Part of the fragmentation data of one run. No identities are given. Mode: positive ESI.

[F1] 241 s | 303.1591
5 to 30%:
69.070, 81.070, 95.086, 123.117, 149.059, 159.080, 161.060, 161.096, 163.075, 171.080, 173.096, 187.111, 189.091, 197.096, 199.112, 201.091, 213.128, 215.106, 230.130, 235.096, 273.148, 285.149
over 30%:
121.065, 147.080, 173.060, 175.075, 187.075, 303.159

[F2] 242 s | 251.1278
up to 5%:
155.086, 159.080, 181.050, 189.090, 195.065, 202.094, 219.102, 236.104
5 to 30%:
59.050, 107.049, 145.065, 145.101, 147.080, 158.073, 161.060, 168.074, 175.075, 178.063, 181.086, 191.107, 192.078, 193.086, 207.102, 233.117, 251.127
over 30%:
167.070, 173.096, 201.091

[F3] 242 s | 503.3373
5 to 30%:
81.070, 95.086, 107.086, 109.101, 121.101, 147.116, 159.117, 171.117, 173.096, 173.132, 185.132, 189.127, 189.164, 191.107, 213.127, 229.158, 231.138, 233.153, 247.169, 468.318
over 30%:
119.086, 133.101, 145.101, 187.148, 201.163, 203.179, 215.143, 467.316

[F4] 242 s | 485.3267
5 to 30%:
63.944, 81.071, 109.102, 131.086, 147.117, 161.133, 175.148, 189.128, 189.164, 197.133, 213.127, 231.138, 233.154, 468.320
over 30%:
95.086, 107.086, 119.086, 121.101, 133.101, 145.101, 159.117, 171.117, 173.133, 187.148, 201.164, 203.180, 215.143, 467.316

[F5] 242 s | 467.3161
5 to 30%:
185.132
over 30%:
95.086, 107.050, 107.086, 109.102, 119.086, 121.102, 123.081, 133.101, 137.096, 145.101, 147.080, 147.117, 159.117, 161.132, 165.091, 171.117, 173.096, 173.133, 175.149, 187.148, 189.164, 201.164, 203.180, 215.143, 231.138, 233.154, 467.317

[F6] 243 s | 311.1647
up to 5%:
69.034, 113.964, 185.097, 199.112, 201.091, 213.128, 225.092, 265.158, 278.131
5 to 30%:
69.071, 83.086, 147.080, 163.076, 187.075, 211.112, 213.091, 215.107, 223.111, 225.128, 228.110, 241.122, 253.123, 268.146, 269.153, 283.169, 293.154, 311.165
over 30%:
227.107

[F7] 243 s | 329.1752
up to 5%:
63.906, 93.070, 107.086, 137.096, 148.052, 164.079, 165.091, 201.091, 213.091, 215.106, 229.122, 241.123, 255.102, 269.153, 311.164
5 to 30%:
63.909, 121.065, 135.081, 149.060, 149.096, 178.095, 179.107, 227.107, 243.101, 257.117, 329.174
over 30%:
163.075, 177.091

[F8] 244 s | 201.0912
up to 5%:
91.055, 128.062, 128.951, 129.070, 131.086, 145.065, 146.105, 153.070, 155.975, 172.088, 173.133, 177.956, 189.092
5 to 30%:
105.070, 117.070, 130.078, 155.086, 159.080, 159.117, 171.081, 174.100, 183.093, 186.068
over 30%:
143.086, 145.101, 158.073, 173.096, 201.091

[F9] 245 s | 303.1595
up to 5%:
95.086, 163.076, 197.096
5 to 30%:
55.055, 69.070, 81.070, 121.065, 159.081, 161.060, 161.096, 171.081, 173.096, 187.075, 189.091, 200.115, 201.091, 215.107, 230.130, 235.095, 239.143, 243.101, 257.152, 273.148, 285.148
over 30%:
147.080, 173.060, 175.075, 303.159

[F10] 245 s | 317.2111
5 to 30%:
81.070, 95.086, 99.081, 107.086, 109.101, 119.085, 121.101, 123.117, 133.101, 135.081, 135.117, 147.080, 173.060, 175.075, 177.091, 185.132, 187.076, 187.111, 189.090, 201.127, 201.163, 213.127, 233.081, 257.117, 257.189, 299.200
over 30%:
163.075, 317.211

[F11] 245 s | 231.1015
up to 5%:
129.070, 142.078, 143.085, 145.065, 146.073, 147.080, 157.065, 159.080, 161.059, 161.096, 187.111, 190.094
5 to 30%:
157.101, 167.085, 170.072, 172.084, 186.099, 189.091, 213.091, 231.101
over 30%:
171.080, 185.096

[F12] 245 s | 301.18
up to 5%:
57.070, 69.070, 81.070, 95.086, 147.080, 184.088, 189.091, 198.103, 211.111, 213.091, 214.133, 215.106, 241.122, 242.162, 245.117
5 to 30%:
159.080, 171.080, 173.096, 185.096, 187.111, 200.115, 201.127, 213.127, 231.101, 241.158, 259.132, 301.179
over 30%:
199.111

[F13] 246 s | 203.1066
up to 5%:
63.901, 63.905, 79.055, 97.065, 105.070, 107.086, 121.064, 129.070, 131.085, 142.078, 161.059, 176.115
5 to 30%:
69.034, 107.049, 119.086, 123.044, 133.101, 147.080, 147.117, 157.101, 160.088, 161.096, 174.067, 175.075, 175.111, 185.096, 188.083
over 30%:
203.106

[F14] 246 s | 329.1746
up to 5%:
159.080, 215.107
5 to 30%:
185.096, 191.070, 197.096, 200.119, 209.096, 211.112, 213.092, 213.127, 223.112, 225.125, 227.106, 239.106, 240.115, 241.158, 251.141, 275.143, 284.173
over 30%:
199.112, 224.119, 241.122, 265.158, 269.153, 283.169, 293.154, 311.164, 329.174

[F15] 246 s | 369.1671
up to 5%:
67.055, 74.948, 107.086, 109.101, 118.158, 119.085, 123.116, 147.117, 273.853
5 to 30%:
95.086, 351.155
over 30%:
369.167

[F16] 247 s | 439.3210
5 to 30%:
111.081, 149.132, 159.117, 163.148, 173.132, 185.133, 191.143, 215.143
over 30%:
81.070, 95.086, 107.086, 109.101, 119.086, 121.101, 133.101, 145.101, 147.117, 161.096, 161.132, 175.148, 177.164, 187.148, 189.128, 189.164, 201.164, 203.143, 203.179, 217.159

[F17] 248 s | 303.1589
up to 5%:
107.086, 257.153
5 to 30%:
69.070, 81.070, 95.086, 109.101, 121.065, 121.101, 135.117, 153.054, 159.080, 161.060, 173.096, 187.075, 189.091, 199.111, 200.115, 201.091, 215.107, 217.086, 230.130, 243.102, 273.148, 285.149
over 30%:
147.080, 173.060, 175.075, 303.159

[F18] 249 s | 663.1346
up to 5%:
133.028, 153.054, 161.023, 163.039, 178.062, 180.078, 191.034, 194.053, 205.049, 207.062, 210.048, 220.036, 220.072, 222.051, 235.060, 342.071, 428.103, 430.085
5 to 30%:
165.054, 191.070, 219.065, 221.044, 427.103, 429.081
over 30%:
193.049, 206.057, 209.044

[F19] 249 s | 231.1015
up to 5%:
64.091, 64.095, 129.070, 141.070, 142.078, 143.085, 145.065, 146.072, 147.080, 157.065, 159.080, 159.116, 161.059, 161.096, 190.094, 208.943, 226.954
5 to 30%:
157.101, 167.085, 170.072, 172.084, 186.100, 189.091, 213.091, 231.101
over 30%:
171.080, 185.096

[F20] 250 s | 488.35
5 to 30%:
81.070, 93.070, 105.070, 109.102, 131.086, 147.118, 157.101, 161.132, 171.117, 177.163, 188.151, 203.179, 205.159, 215.179
over 30%:
95.086, 107.086, 119.086, 121.101, 133.101, 145.101, 159.116, 173.132, 175.148, 187.148, 189.163, 199.148, 201.163, 217.158

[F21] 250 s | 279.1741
5 to 30%:
67.055, 81.070, 149.023, 193.101, 206.108, 207.117, 209.132, 218.109, 220.123, 221.097, 224.115, 231.117, 235.112, 236.119, 236.153, 237.164, 246.140, 251.143, 262.167
over 30%:
195.117, 211.111, 219.117, 221.132, 223.111, 235.148, 237.127, 261.163, 279.174

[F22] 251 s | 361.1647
5 to 30%:
81.070, 93.070, 95.086, 105.070, 107.086, 119.086, 121.101, 135.117, 147.080, 159.081, 159.117, 169.101, 173.096, 175.075, 185.096, 187.075, 187.112, 199.112, 200.083, 201.091, 201.127, 214.099, 215.106, 227.107, 229.122
over 30%:
135.080, 161.060, 163.075

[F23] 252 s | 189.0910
up to 5%:
69.070, 81.070, 93.070, 105.070, 119.085, 121.065, 129.070, 133.101, 143.085, 145.101, 146.073, 147.080, 147.117, 149.023, 156.093, 161.132, 162.099, 171.116, 172.083, 175.070
5 to 30%:
171.080
over 30%:
161.096, 174.067, 189.091

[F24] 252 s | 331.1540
5 to 30%:
67.055, 159.080, 161.059, 185.096, 189.054, 201.091, 204.077, 211.112, 215.070, 225.127, 229.086, 229.122, 239.107, 253.122, 253.157, 257.080, 257.118, 271.133, 289.106, 300.167, 331.152
over 30%:
95.049, 147.080, 175.075, 187.075, 203.070, 257.153, 299.164

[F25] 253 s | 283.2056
5 to 30%:
69.070, 81.070, 95.086, 107.086, 109.101, 119.086, 121.101, 133.101, 145.101, 157.101, 171.080, 171.117, 181.101, 183.117, 185.096, 185.132, 195.116, 197.132, 199.112, 209.132, 213.127, 223.148, 225.163, 227.143, 265.195
over 30%:
131.085, 169.101, 283.205

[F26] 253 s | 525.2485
up to 5%:
55.055, 83.086, 95.086, 99.081, 147.117, 173.096, 187.111, 199.111, 211.111, 213.127, 249.075, 253.158, 381.133, 465.225, 489.225, 507.234
5 to 30%:
105.034, 137.060, 161.096, 165.127, 185.096, 189.091, 197.080, 222.052, 238.079, 327.122, 355.117
over 30%:
237.075

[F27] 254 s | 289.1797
up to 5%:
81.070, 107.086, 138.063, 151.076, 159.080, 173.096, 187.112, 189.091, 191.107, 201.091, 215.107, 271.169
5 to 30%:
95.086, 121.101, 123.117, 145.065, 163.075, 166.131, 177.091, 201.127, 203.106, 211.112, 229.122, 247.132, 289.179
over 30%:
123.080, 137.060, 165.127

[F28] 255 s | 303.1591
up to 5%:
119.085, 171.080, 173.096, 201.127, 285.221
5 to 30%:
69.070, 81.070, 95.086, 107.086, 109.101, 121.101, 133.101, 147.116, 159.080, 161.059, 161.096, 173.059, 187.075, 189.091, 201.091, 203.106, 215.106, 230.129, 273.148, 285.150
over 30%:
147.080, 175.075, 303.159

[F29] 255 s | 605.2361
up to 5%:
66.095, 70.922, 137.059, 184.078, 193.086, 235.061, 309.146, 323.161, 370.170, 471.115
5 to 30%:
223.109, 459.177, 587.221
over 30%:
259.057, 351.156, 369.167, 605.235

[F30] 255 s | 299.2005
5 to 30%:
81.070, 95.086, 105.070, 107.086, 109.065, 109.101, 111.081, 121.101, 123.117, 149.096, 152.119, 169.101, 171.117, 187.111, 197.132, 211.111, 213.127, 225.127, 239.143, 281.189
over 30%:
119.086, 123.081, 147.080, 161.096, 173.096, 239.179, 257.190, 299.200

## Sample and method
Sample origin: Euphorbiaceae
Mass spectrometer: Q-Exactive Plus
Preparation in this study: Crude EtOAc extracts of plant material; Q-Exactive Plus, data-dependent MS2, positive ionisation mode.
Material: plant crude extract
Setting: New Caledonia
Method: Q-Exactive Plus, ddMS2, positive mode
Extract: ethyl acetate
Title: New Caledonian Euphorbiaceae part1
Keywords: euphorbiaceae, new-caledonia
